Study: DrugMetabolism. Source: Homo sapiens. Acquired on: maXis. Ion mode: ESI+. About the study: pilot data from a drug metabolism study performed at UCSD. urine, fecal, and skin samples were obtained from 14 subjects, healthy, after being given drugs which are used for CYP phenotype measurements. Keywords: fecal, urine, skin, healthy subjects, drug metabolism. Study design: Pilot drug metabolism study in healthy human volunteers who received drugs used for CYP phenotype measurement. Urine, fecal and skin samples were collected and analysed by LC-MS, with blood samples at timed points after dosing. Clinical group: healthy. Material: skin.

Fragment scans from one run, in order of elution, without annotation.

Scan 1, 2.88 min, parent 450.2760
peak_mz	Height [%]
80.050	19.0
89.055	71.5
102.064	33.5
124.079	24.7
133.082	100.0
146.092	17.0
155.099	56.1
177.110	55.7
195.122	11.1
199.125	12.9
221.138	12.7
233.075	13.6
269.116	10.4
447.734	17.7

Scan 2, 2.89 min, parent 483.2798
peak_mz	Height [%]
89.056	57.7
107.068	10.9
133.083	100.0
144.076	38.0
155.099	10.8
166.088	58.2
177.111	54.7
188.102	75.8
210.114	26.7
221.136	26.2
243.150	14.2
276.156	13.1
481.279	18.0
483.279	14.1

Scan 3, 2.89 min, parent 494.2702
peak_mz	Height [%]
89.054	4.7
133.083	5.3
144.074	4.4
151.037	19.3
166.091	3.5
169.048	6.7
185.078	4.8
188.103	5.1
232.130	4.5
313.095	3.5
483.280	4.2
491.260	12.5
491.763	5.1
494.271	100.0

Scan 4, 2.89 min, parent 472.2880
peak_mz	Height [%]
80.051	18.3
87.040	11.0
89.055	64.3
102.065	9.5
124.080	16.6
133.083	100.0
146.092	9.1
155.097	26.8
177.111	53.7
199.125	11.1
221.139	18.2
243.148	9.6
261.113	9.1
279.152	10.0

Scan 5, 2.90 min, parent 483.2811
peak_mz	Height [%]
89.055	50.0
133.083	100.0
144.076	29.9
166.087	40.9
177.111	55.8
188.101	56.3
199.122	14.0
210.115	36.4
221.136	15.9
232.135	32.1
254.139	16.2
283.172	11.4
481.251	21.3
481.291	23.9

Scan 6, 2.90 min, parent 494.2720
peak_mz	Height [%]
89.055	46.5
102.063	10.3
124.078	20.7
133.083	57.5
151.036	14.1
155.095	18.8
169.049	10.6
177.112	25.5
199.124	12.1
221.139	13.5
283.148	6.6
491.268	10.1
491.764	8.3
494.271	100.0

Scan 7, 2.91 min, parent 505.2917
peak_mz	Height [%]
89.056	36.5
90.059	20.3
124.078	19.1
133.085	100.0
134.086	18.1
144.078	21.6
166.084	36.9
177.109	84.7
188.102	41.3
210.116	40.5
221.134	23.2
254.146	23.9
276.155	15.8
293.141	13.3

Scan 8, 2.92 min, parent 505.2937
peak_mz	Height [%]
89.055	51.0
133.083	61.2
144.075	41.8
166.088	46.9
177.113	49.9
181.050	21.1
254.147	19.4
267.054	35.3
285.068	21.1
295.051	100.0
296.051	28.5
313.057	83.9
459.132	26.8
505.292	24.2

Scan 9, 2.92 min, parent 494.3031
peak_mz	Height [%]
89.055	25.0
102.063	17.7
133.084	100.0
155.097	19.5
160.989	24.0
177.112	32.9
221.138	19.9
267.053	20.9
283.150	36.2
285.064	36.6
301.099	62.6
303.029	30.5
459.134	60.4
460.149	18.3

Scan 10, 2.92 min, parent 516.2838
peak_mz	Height [%]
89.055	14.8
133.083	16.9
155.096	6.5
166.087	3.8
177.111	6.3
188.101	5.3
209.155	12.1
211.169	7.8
233.078	5.6
505.285	5.3
505.796	3.8
513.277	6.9
513.787	7.7
516.282	100.0

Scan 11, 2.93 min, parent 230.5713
peak_mz	Height [%]
105.030	100.0
106.034	10.0
145.015	9.4
149.057	29.2
150.060	21.3
160.989	18.5
163.027	17.2
179.000	29.1
181.037	14.1
197.012	36.9
198.017	5.3
207.054	25.0
215.022	28.8
225.063	15.3

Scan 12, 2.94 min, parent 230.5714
peak_mz	Height [%]
105.030	100.0
106.034	6.8
145.015	7.5
149.058	37.6
150.060	19.0
160.991	20.2
163.025	13.7
179.000	27.2
181.036	5.8
197.010	32.2
207.053	19.2
212.097	6.1
215.021	32.7
225.070	6.7

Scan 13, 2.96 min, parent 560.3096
peak_mz	Height [%]
89.055	3.7
133.084	10.0
144.076	3.5
155.099	4.3
177.110	3.5
199.126	3.2
210.115	3.0
221.137	3.5
233.075	2.9
549.315	6.2
557.301	4.3
557.808	4.3
558.333	4.6
560.311	100.0

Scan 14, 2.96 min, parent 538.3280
peak_mz	Height [%]
89.055	71.9
102.066	33.6
133.084	100.0
144.072	22.7
146.090	29.1
155.098	89.1
177.111	68.4
199.125	61.4
221.141	50.5
230.072	84.4
325.170	20.7
337.102	31.2
409.095	22.4
535.301	22.7

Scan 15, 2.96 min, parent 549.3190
peak_mz	Height [%]
89.055	6.6
133.083	5.0
144.076	3.2
166.090	2.2
177.111	3.2
210.116	2.4
233.077	12.1
337.105	100.0
337.158	2.2
337.201	2.2
338.108	11.4
339.107	3.0

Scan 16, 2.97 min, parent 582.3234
peak_mz	Height [%]
89.055	5.6
133.085	3.8
144.077	3.5
166.087	3.4
177.113	4.0
181.047	2.8
188.100	4.1
276.158	3.3
571.332	3.3
571.829	3.2
579.309	8.6
579.815	5.5
580.335	8.1
582.322	100.0

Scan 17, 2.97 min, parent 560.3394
peak_mz	Height [%]
89.056	60.8
124.083	16.2
133.083	100.0
155.096	23.1
177.112	56.8
199.127	28.2
221.140	25.8
235.094	18.3
331.114	14.0
337.105	43.0
351.181	29.6
351.213	22.9
549.825	17.4
557.306	24.7

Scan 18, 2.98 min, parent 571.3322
peak_mz	Height [%]
89.053	22.2
133.083	37.6
144.072	18.2
166.087	15.8
177.111	30.4
181.050	31.3
188.103	15.3
199.126	14.6
210.117	29.1
276.161	15.8
365.136	100.0
366.141	17.5
567.794	18.2
569.293	24.2

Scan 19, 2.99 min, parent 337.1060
peak_mz	Height [%]
106.067	0.5
181.054	0.8
191.024	0.5
207.124	0.6
221.077	0.9
230.070	0.8
246.070	0.7
259.073	0.5
279.124	1.3
285.066	0.7
295.046	0.7
303.153	0.6
335.182	18.0
337.105	100.0

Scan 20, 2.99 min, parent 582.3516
peak_mz	Height [%]
89.055	80.6
102.068	17.0
133.083	100.0
155.096	48.7
166.089	17.8
177.111	60.3
199.123	39.1
221.138	35.2
265.163	27.2
267.155	23.9
337.106	33.3
571.338	22.5
579.303	28.0
580.351	19.8

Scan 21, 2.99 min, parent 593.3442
peak_mz	Height [%]
89.055	71.8
133.082	68.7
144.077	21.2
149.062	22.1
166.092	41.4
177.111	100.0
188.101	60.1
210.117	32.8
232.127	38.4
254.141	62.0
335.182	19.3
337.107	35.0
366.135	20.3
590.311	24.2

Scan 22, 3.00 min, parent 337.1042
peak_mz	Height [%]
119.078	0.5
169.124	0.6
207.133	1.0
258.068	0.5
318.201	0.8
326.140	0.5
335.182	18.5
335.278	0.5
337.104	100.0

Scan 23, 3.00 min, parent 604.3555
peak_mz	Height [%]
89.056	59.1
102.064	29.2
133.083	100.0
155.097	27.2
177.111	52.2
221.137	42.4
243.153	21.9
254.144	15.8
265.164	17.6
337.097	14.7
365.137	28.3
601.322	22.3
601.857	19.2
602.357	16.5

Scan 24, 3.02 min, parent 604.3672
peak_mz	Height [%]
89.054	60.2
133.085	100.0
155.094	26.0
177.112	63.2
221.138	35.5
243.160	32.5
277.107	38.5
278.111	39.4
337.106	46.3
338.108	32.5
351.183	48.0
365.139	34.6
391.174	27.7
602.348	30.3

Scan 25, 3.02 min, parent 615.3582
peak_mz	Height [%]
89.056	64.1
133.084	49.6
166.091	53.4
177.111	90.8
210.111	51.9
277.100	41.2
298.166	47.3
305.131	90.8
337.103	100.0
361.196	39.7
417.157	61.1
612.329	100.0
613.235	43.5
613.340	98.5

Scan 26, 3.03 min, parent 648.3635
peak_mz	Height [%]
89.056	12.0
117.088	3.9
133.082	12.5
177.110	8.5
221.139	9.1
265.166	3.6
305.137	3.6
335.181	9.3
337.104	100.0
337.196	3.8
338.108	10.8
645.888	12.5
646.385	6.7
648.361	62.3

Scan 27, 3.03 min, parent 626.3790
peak_mz	Height [%]
89.056	4.6
133.085	11.3
199.127	3.5
221.137	3.3
245.936	2.3
263.151	3.0
309.170	3.7
353.211	2.5
540.006	4.2
541.003	4.2
559.032	4.3
622.030	8.7
623.033	100.0
624.039	27.8

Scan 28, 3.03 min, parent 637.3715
peak_mz	Height [%]
133.083	100.0
166.093	16.2
175.095	25.1
177.083	13.0
197.116	14.3
221.135	16.8
254.143	21.3
323.146	22.9
325.170	12.7
337.106	22.2
381.153	14.0
381.191	14.3
476.196	14.3
637.370	21.9

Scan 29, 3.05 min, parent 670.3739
peak_mz	Height [%]
89.054	13.8
117.094	5.5
133.084	20.9
155.098	5.2
177.110	16.5
181.049	4.6
199.129	4.5
212.129	4.2
337.098	6.5
659.388	7.7
667.355	4.3
667.885	9.4
668.394	9.9
670.376	100.0

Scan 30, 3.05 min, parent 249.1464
peak_mz	Height [%]
123.039	4.0
129.051	11.7
135.078	3.4
177.086	2.8
177.127	2.6
179.139	3.4
191.091	3.7
195.036	3.2
195.067	3.4
197.009	3.3
207.100	2.9
209.129	3.4
226.097	3.4
249.146	100.0

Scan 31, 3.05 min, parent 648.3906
peak_mz	Height [%]
89.053	4.6
133.083	9.9
149.059	3.7
177.113	6.9
221.138	2.9
319.158	2.4
335.183	3.8
336.187	2.5
337.103	100.0
337.196	2.5
338.112	14.3
365.130	3.1
410.244	2.4
423.144	2.9

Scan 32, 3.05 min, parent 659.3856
peak_mz	Height [%]
166.087	28.0
181.049	100.0
188.098	14.6
199.061	24.8
221.142	21.7
316.120	20.8
337.187	15.2
343.099	23.3
347.142	15.2
349.193	18.0
365.137	21.1
405.768	14.6
448.514	14.9
648.340	16.8

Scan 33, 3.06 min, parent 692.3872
peak_mz	Height [%]
89.056	12.7
177.111	23.3
188.100	15.1
320.188	10.7
333.142	10.9
349.161	15.6
351.212	19.6
365.135	10.4
381.184	13.5
646.396	10.7
681.398	22.9
689.909	11.8
690.407	18.7
692.383	100.0

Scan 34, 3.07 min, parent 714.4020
peak_mz	Height [%]
89.056	9.7
123.078	6.6
133.082	7.3
139.071	6.0
144.072	9.1
177.107	8.7
188.105	5.8
221.144	7.3
357.226	8.1
369.222	6.0
405.189	9.4
711.909	8.4
712.421	10.2
714.403	100.0

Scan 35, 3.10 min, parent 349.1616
peak_mz	Height [%]
105.030	4.3
137.094	4.8
145.097	8.5
238.099	5.1
271.073	4.4
271.105	5.1
287.170	5.1
303.159	4.9
307.127	4.4
329.160	4.5
335.101	4.4
347.151	7.4
347.186	6.2
349.163	100.0

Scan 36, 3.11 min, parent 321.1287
peak_mz	Height [%]
105.045	10.6
123.037	19.3
133.055	12.0
143.068	16.9
193.070	11.6
216.109	13.3
243.127	11.0
246.989	13.0
247.096	18.9
269.058	13.3
311.133	11.6
319.121	30.2
319.184	18.6
321.130	100.0

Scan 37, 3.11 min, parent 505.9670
peak_mz	Height [%]
87.040	13.0
89.056	54.1
124.079	28.3
133.083	100.0
146.091	15.2
155.095	22.1
168.107	9.1
177.111	28.3
221.138	23.3
233.079	7.9
265.151	11.3
293.135	10.1
356.691	8.9
503.270	18.8

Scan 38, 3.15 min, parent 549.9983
peak_mz	Height [%]
89.054	7.0
124.076	3.8
133.081	7.0
144.074	2.8
155.095	2.9
177.110	5.6
233.076	13.0
234.082	4.2
323.181	2.3
337.105	100.0
338.109	24.4
339.106	3.9
340.116	2.7
548.175	2.8

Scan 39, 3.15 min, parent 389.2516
peak_mz	Height [%]
207.156	2.7
219.095	2.5
254.065	2.6
259.081	2.7
262.017	2.4
265.112	2.8
266.104	2.5
283.079	3.4
317.241	2.6
320.099	3.1
337.104	5.1
355.278	2.5
387.138	2.7
389.251	100.0

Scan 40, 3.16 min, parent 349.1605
peak_mz	Height [%]
190.056	1.8
224.117	1.8
247.045	1.7
247.120	1.7
265.152	1.7
277.116	2.5
280.092	1.8
288.856	2.2
295.131	1.9
311.124	1.7
347.105	2.4
347.159	3.1
347.184	2.8
349.162	100.0

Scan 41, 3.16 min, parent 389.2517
peak_mz	Height [%]
113.058	3.8
135.118	4.5
149.059	3.6
165.092	3.8
193.051	4.9
251.111	4.5
271.093	3.7
292.028	3.8
316.069	3.9
334.109	3.7
351.116	4.2
372.265	4.4
387.237	5.9
389.252	100.0

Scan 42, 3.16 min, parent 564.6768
peak_mz	Height [%]
124.083	8.3
133.085	18.2
155.101	12.9
177.111	12.3
242.117	9.6
249.108	9.0
270.151	9.2
328.157	8.6
329.788	9.6
337.105	100.0
338.111	26.1
339.128	8.8
561.332	8.8
562.347	12.1

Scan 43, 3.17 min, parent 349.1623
peak_mz	Height [%]
105.031	1.9
149.055	1.8
195.100	2.3
207.102	2.0
209.081	1.8
233.080	2.7
262.082	2.0
282.118	1.7
305.177	1.8
321.100	2.6
331.190	2.0
347.107	2.6
347.184	8.0
349.162	100.0

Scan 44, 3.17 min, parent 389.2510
peak_mz	Height [%]
137.058	6.6
207.111	4.6
208.079	4.6
209.115	4.5
217.082	4.5
219.071	6.3
231.067	4.5
233.083	6.5
235.061	4.9
285.135	5.3
337.103	4.6
352.277	4.9
387.178	6.3
389.252	100.0

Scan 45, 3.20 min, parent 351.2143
peak_mz	Height [%]
149.062	0.8
187.077	0.6
235.102	0.7
249.127	1.3
273.137	0.5
317.177	0.6
319.821	0.6
327.177	0.6
335.151	0.7
335.230	0.6
348.953	0.7
349.169	4.4
349.198	12.3
351.215	100.0

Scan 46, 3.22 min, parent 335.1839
peak_mz	Height [%]
141.087	1.5
149.023	1.5
149.060	6.1
167.044	1.6
167.070	1.6
174.054	1.7
219.146	1.6
253.178	1.5
290.138	2.4
294.179	1.5
316.164	2.5
333.174	5.3
333.217	2.6
335.184	100.0

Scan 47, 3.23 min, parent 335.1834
peak_mz	Height [%]
150.061	1.7
151.063	1.5
155.106	1.1
163.077	1.2
167.069	1.2
212.084	1.1
240.113	1.1
247.127	1.6
271.169	1.1
333.093	2.5
333.127	2.2
333.171	2.6
333.206	3.1
335.184	100.0

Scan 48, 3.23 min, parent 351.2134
peak_mz	Height [%]
123.039	0.9
149.098	1.2
181.090	1.0
185.084	1.3
227.132	1.4
251.133	1.0
263.124	1.1
267.043	1.1
291.120	1.3
309.111	0.9
319.161	1.2
349.167	4.1
349.201	9.6
351.215	100.0

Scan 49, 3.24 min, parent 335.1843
peak_mz	Height [%]
89.055	1.2
101.055	1.5
149.055	1.7
155.104	1.0
180.995	1.1
193.122	1.0
211.126	1.5
226.161	1.0
277.181	5.3
278.181	1.1
333.102	5.0
333.169	3.1
333.192	2.9
335.184	100.0

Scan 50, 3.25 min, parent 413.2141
peak_mz	Height [%]
168.075	8.2
181.046	9.7
227.125	10.9
237.126	8.4
257.057	7.5
263.007	8.6
307.149	7.7
314.203	7.5
377.203	11.4
385.179	10.1
411.166	11.8
411.214	15.2
411.266	7.5
413.216	100.0

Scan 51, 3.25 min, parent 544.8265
peak_mz	Height [%]
89.056	7.8
102.064	5.6
124.078	5.0
133.083	9.1
146.091	5.0
155.098	3.6
177.110	7.2
189.111	3.5
227.137	4.6
233.076	3.8
335.181	18.1
337.105	100.0
338.110	13.8
527.291	4.7

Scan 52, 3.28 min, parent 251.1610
peak_mz	Height [%]
97.062	3.4
101.058	3.9
111.074	4.5
175.110	4.0
193.082	4.5
194.079	4.9
214.117	4.0
219.007	3.5
229.078	4.2
231.090	3.7
232.076	4.5
233.097	5.6
248.087	3.9
251.161	100.0

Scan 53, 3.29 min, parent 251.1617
peak_mz	Height [%]
124.048	2.1
155.061	2.3
156.992	2.1
159.111	2.1
163.070	2.0
168.955	2.1
171.123	2.3
187.111	2.3
197.155	2.4
199.068	2.1
204.073	2.3
213.103	2.1
243.170	3.4
251.162	100.0

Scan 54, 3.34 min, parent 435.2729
peak_mz	Height [%]
209.131	5.5
228.095	4.7
231.120	5.8
245.131	10.0
258.106	5.3
273.058	4.6
295.101	5.0
296.103	4.5
375.221	4.6
377.221	6.1
383.211	5.1
401.214	9.2
433.248	35.9
435.267	100.0

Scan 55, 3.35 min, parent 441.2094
peak_mz	Height [%]
97.063	2.3
117.085	3.8
125.093	2.4
233.083	6.4
234.081	3.6
267.078	2.5
323.143	2.6
323.180	2.2
334.100	2.3
425.127	3.9
438.302	3.1
439.204	3.5
439.232	3.7
441.211	100.0

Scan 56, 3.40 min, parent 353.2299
peak_mz	Height [%]
149.060	5.8
163.083	8.0
167.992	3.5
199.072	3.6
200.089	4.3
242.138	3.8
263.080	3.3
277.077	5.3
291.263	3.2
300.309	3.3
306.152	3.7
351.180	4.9
351.213	16.3
353.229	100.0

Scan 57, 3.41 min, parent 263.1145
peak_mz	Height [%]
261.078	3.1
261.110	100.0
263.116	27.6

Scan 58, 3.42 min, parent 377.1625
peak_mz	Height [%]
197.083	5.9
206.087	2.6
258.101	100.0
259.103	3.9
277.076	2.0
295.086	4.4

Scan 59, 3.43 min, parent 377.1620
peak_mz	Height [%]
197.085	5.0
215.028	2.3
258.101	100.0
259.101	3.0
260.097	2.1
295.081	2.6

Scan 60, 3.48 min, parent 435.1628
peak_mz	Height [%]
125.094	10.1
171.100	10.4
189.111	7.3
227.127	53.5
228.132	6.3
235.134	12.2
245.137	31.0
246.142	5.4
317.140	4.2
377.157	22.5
397.221	15.3
415.234	39.9
416.236	7.5
435.163	100.0

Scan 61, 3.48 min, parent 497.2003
peak_mz	Height [%]
175.112	5.3
254.140	4.2
257.113	7.0
259.093	53.7
261.110	92.1
262.110	10.0
317.137	6.4
377.158	11.8
378.158	10.5
437.180	24.4
438.180	4.5
495.240	4.2
495.326	4.2
497.200	100.0

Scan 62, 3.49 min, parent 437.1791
peak_mz	Height [%]
125.096	2.6
228.133	2.3
235.108	2.2
235.133	9.0
295.154	3.1
317.138	9.5
377.158	28.8
378.159	6.2
416.243	5.1
417.240	4.7
435.165	54.4
435.237	17.0
435.272	14.3
437.180	100.0

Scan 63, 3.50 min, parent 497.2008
peak_mz	Height [%]
105.033	4.2
177.111	7.3
207.105	4.9
235.133	4.5
259.093	20.6
261.109	89.6
262.114	11.1
377.154	9.7
437.173	17.4
438.183	4.4
494.312	5.3
495.164	6.7
495.291	8.5
497.201	100.0

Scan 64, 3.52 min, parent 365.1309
peak_mz	Height [%]
125.058	4.1
139.039	2.8
142.068	3.0
188.870	2.9
209.071	2.7
262.086	2.5
345.239	3.1
346.154	3.0
347.186	3.0
355.655	2.9
363.177	2.9
363.213	9.4
363.275	2.5
365.136	100.0

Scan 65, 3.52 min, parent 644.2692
peak_mz	Height [%]
89.055	52.7
102.066	40.9
124.077	61.8
133.084	100.0
155.096	33.9
168.105	26.2
177.110	57.0
190.116	27.9
199.123	25.8
221.135	65.1
243.145	25.5
337.103	33.9
642.350	25.2
644.261	23.5

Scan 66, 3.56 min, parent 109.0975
peak_mz	Height [%]
87.002	6.1
96.983	5.4
109.099	100.0

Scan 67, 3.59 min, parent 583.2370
peak_mz	Height [%]
80.051	2.5
102.063	2.7
133.081	3.1
143.083	3.5
201.126	6.0
267.155	2.5
403.174	4.1
463.189	6.7
523.217	16.9
524.221	6.6
580.355	5.9
581.289	3.6
581.359	10.4
583.237	100.0

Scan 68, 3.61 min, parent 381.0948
peak_mz	Height [%]
99.079	4.5
105.032	5.9
121.094	4.0
163.075	5.8
182.093	4.5
223.094	4.7
233.076	17.7
234.090	4.2
240.161	7.8
329.216	4.9
348.195	4.9
361.250	4.0
379.208	30.6
381.094	100.0

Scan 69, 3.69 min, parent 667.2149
peak_mz	Height [%]
127.071	2.4
337.102	36.2
337.186	4.0
338.110	8.2
351.214	2.5
353.100	100.0
354.103	25.8
355.104	2.6
455.193	3.3
549.223	3.2
609.263	2.9
610.262	3.9
665.298	2.7
665.401	2.6

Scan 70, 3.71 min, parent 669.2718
peak_mz	Height [%]
337.103	31.1
338.108	6.5
353.099	37.1
354.106	3.4
429.196	3.5
489.212	6.5
549.226	5.5
550.242	4.4
609.253	21.4
610.263	4.9
666.357	3.2
667.315	3.3
667.400	3.5
669.271	100.0

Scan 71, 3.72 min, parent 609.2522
peak_mz	Height [%]
227.144	7.5
287.167	3.2
337.103	7.8
353.095	3.3
429.187	2.6
489.211	11.9
549.231	25.4
550.235	9.6
551.242	4.2
606.305	4.0
606.363	3.2
607.302	4.2
607.356	3.9
609.253	100.0

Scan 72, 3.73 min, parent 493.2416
peak_mz	Height [%]
81.032	5.7
109.064	7.1
123.076	7.4
167.105	5.6
209.124	7.0
291.077	6.8
405.018	6.8
459.310	12.9
475.307	6.0
490.285	10.5
491.205	7.0
491.257	10.7
491.297	20.0
493.239	100.0

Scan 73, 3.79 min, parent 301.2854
peak_mz	Height [%]
240.232	100.0
241.237	19.9
301.286	54.4

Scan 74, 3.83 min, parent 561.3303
peak_mz	Height [%]
189.115	33.2
213.109	27.0
227.128	73.5
245.140	30.9
355.211	34.0
369.232	23.7
387.241	33.2
401.213	40.7
415.232	27.3
526.305	32.6
543.318	43.7
544.318	22.0
559.321	65.7
561.338	100.0

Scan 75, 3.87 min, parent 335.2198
peak_mz	Height [%]
149.056	16.5
150.057	7.8
171.103	6.7
175.060	5.0
180.052	7.0
190.056	4.8
193.117	5.8
220.105	4.8
290.163	5.0
305.186	5.1
307.089	5.3
333.164	7.2
333.210	18.6
335.220	100.0

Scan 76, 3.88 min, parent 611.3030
peak_mz	Height [%]
125.091	2.4
307.203	2.6
337.111	3.6
363.216	2.5
365.134	15.6
366.140	7.5
409.215	2.9
423.196	10.2
424.195	2.4
573.354	2.6
595.442	2.8
609.247	5.0
609.321	5.0
611.305	100.0

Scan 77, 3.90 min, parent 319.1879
peak_mz	Height [%]
105.030	14.6
105.046	9.6
107.079	10.1
150.061	12.4
163.072	10.1
163.146	9.9
171.102	10.4
175.145	15.8
217.034	9.9
221.093	9.6
298.126	11.3
317.175	10.7
317.225	9.0
319.184	100.0

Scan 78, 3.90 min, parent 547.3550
peak_mz	Height [%]
155.103	5.8
233.084	16.9
245.140	5.7
261.110	5.9
333.166	5.6
335.088	7.4
337.105	100.0
338.108	31.4
387.230	10.9
530.339	8.0
544.334	6.6
545.264	7.9
545.331	16.9
545.361	16.1

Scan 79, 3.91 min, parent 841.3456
peak_mz	Height [%]
279.174	1.9
315.131	1.6
482.224	1.6
541.261	1.3
639.270	1.4
667.401	1.4
721.299	4.8
781.327	10.2
782.327	4.3
783.336	2.2
784.312	1.2
839.445	2.1
839.477	2.0
841.345	100.0

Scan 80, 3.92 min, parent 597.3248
peak_mz	Height [%]
117.086	2.1
175.135	2.1
211.093	1.4
227.133	2.9
233.171	2.3
279.155	2.1
389.168	1.6
409.221	3.7
410.232	1.7
437.223	2.6
565.315	1.3
594.329	3.4
595.344	14.9
597.326	100.0

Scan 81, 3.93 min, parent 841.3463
peak_mz	Height [%]
279.173	0.7
339.199	1.4
399.214	1.2
601.258	1.2
603.268	0.8
661.284	2.5
721.306	3.9
722.309	1.8
723.312	0.9
781.328	10.7
782.333	3.6
783.337	1.0
837.391	0.9
841.346	100.0

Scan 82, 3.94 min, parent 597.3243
peak_mz	Height [%]
117.088	7.7
175.134	4.1
337.108	3.2
387.235	3.8
409.221	3.6
415.340	4.0
437.222	7.3
577.356	4.0
594.327	6.2
594.352	5.0
595.218	3.3
595.292	3.6
595.348	31.3
597.327	100.0

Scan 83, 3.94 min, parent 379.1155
peak_mz	Height [%]
140.088	3.4
153.092	3.6
225.128	4.0
245.115	3.6
247.132	10.3
256.115	3.3
257.075	5.6
263.108	3.9
275.126	3.4
285.152	3.9
345.192	3.3
361.251	4.1
377.234	6.4
379.117	100.0

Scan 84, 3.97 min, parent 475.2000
peak_mz	Height [%]
117.089	14.3
149.025	20.7
149.057	100.0
163.074	78.3
175.109	7.4
193.085	14.3
207.066	8.5
242.082	7.6
245.066	8.9
257.096	10.5
321.156	10.5
415.192	16.5
460.911	7.6
473.315	13.5

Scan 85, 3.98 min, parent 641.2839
peak_mz	Height [%]
227.124	15.4
326.745	7.8
329.206	8.2
333.209	11.4
337.113	17.0
337.228	6.5
375.068	7.8
380.112	6.1
453.174	26.3
459.276	11.2
471.189	14.7
639.316	15.2
639.340	20.0
641.284	100.0

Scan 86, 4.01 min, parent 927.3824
peak_mz	Height [%]
305.193	1.6
372.333	1.0
425.233	1.5
437.194	2.3
509.208	1.8
687.303	1.7
747.319	2.2
748.333	1.2
807.338	5.1
808.339	2.4
867.361	9.7
868.365	7.0
869.370	2.0
927.383	100.0

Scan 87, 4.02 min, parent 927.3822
peak_mz	Height [%]
305.191	1.6
365.204	2.8
425.217	1.2
437.197	1.2
627.280	1.3
687.303	3.7
747.321	2.0
807.340	4.5
808.325	1.5
867.363	13.2
868.365	5.7
869.358	2.2
925.447	1.4
927.383	100.0

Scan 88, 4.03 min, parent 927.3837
peak_mz	Height [%]
287.183	0.9
306.196	0.6
365.205	0.7
627.289	0.7
687.304	0.8
747.324	1.3
807.332	3.2
808.342	0.8
809.346	0.8
867.359	12.9
868.363	3.2
869.378	1.9
923.442	1.2
927.383	100.0

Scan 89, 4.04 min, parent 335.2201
peak_mz	Height [%]
89.054	1.6
105.030	1.5
110.059	1.7
135.075	1.5
149.056	3.1
193.085	1.5
223.067	1.7
233.143	1.6
275.163	1.8
287.084	1.5
316.145	1.7
333.209	3.9
333.262	2.0
335.220	100.0

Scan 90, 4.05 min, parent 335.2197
peak_mz	Height [%]
129.105	0.8
149.060	3.0
204.056	1.5
237.074	0.9
240.148	1.0
244.075	0.9
267.998	1.1
294.240	1.4
296.144	0.9
308.251	0.9
323.139	1.0
327.111	0.9
333.206	4.1
335.220	100.0

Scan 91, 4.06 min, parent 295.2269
peak_mz	Height [%]
95.082	8.1
99.078	11.8
123.113	11.9
127.107	12.5
147.119	8.7
151.109	15.1
165.122	9.6
179.143	9.8
189.108	10.7
261.224	17.4
277.217	65.5
278.216	17.4
279.230	22.2
295.228	100.0
